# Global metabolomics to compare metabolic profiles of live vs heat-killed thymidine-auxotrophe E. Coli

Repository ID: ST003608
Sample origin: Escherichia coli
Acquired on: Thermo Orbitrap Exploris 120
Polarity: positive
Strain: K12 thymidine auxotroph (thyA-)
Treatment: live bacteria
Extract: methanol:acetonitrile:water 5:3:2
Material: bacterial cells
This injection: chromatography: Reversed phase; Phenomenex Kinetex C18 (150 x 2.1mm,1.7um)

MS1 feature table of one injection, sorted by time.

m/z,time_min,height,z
202.078,4.86,1.0e6,-
141.114,4.86,6.8e5,-
109.524,4.86,3.5e4,-
67.996,4.86,3.3e4,-
176.972,4.87,4.2e5,-
115.964,4.87,1.2e5,-
90.507,4.88,3.2e5,-
118.528,4.88,6.3e5,-
161.970,4.88,8.0e4,-
158.003,4.89,3.2e5,-
87.505,4.89,3.9e4,-
100.014,4.90,1.4e5,-
111.020,4.90,1.1e6,-
100.510,4.90,7.5e5,-
161.970,4.90,6.7e4,-
120.037,4.90,5.2e4,-
186.956,4.91,6.3e5,-
119.029,4.91,6.6e4,-
156.991,4.92,8.2e4,-
100.041,4.92,3.2e4,-
111.020,4.92,1.0e6,-
184.986,4.92,3.5e5,-
101.012,4.92,4.3e4,-
79.018,4.93,3.7e5,-
186.956,4.93,5.3e5,-
141.114,4.94,6.8e5,-
120.037,4.94,4.8e4,-
119.536,4.94,4.7e5,-
68.993,4.94,4.0e5,-
158.003,4.94,3.0e5,-
118.528,4.95,6.4e5,-
161.970,4.95,7.5e4,-
90.507,4.95,3.7e5,-
202.078,4.96,1.0e6,-
90.507,4.96,3.4e5,-
119.029,4.96,5.0e4,-
176.972,4.96,4.2e5,-
119.536,4.97,4.0e5,-
68.993,4.97,3.2e5,-
100.510,4.98,7.5e5,-
141.114,4.98,6.3e5,-
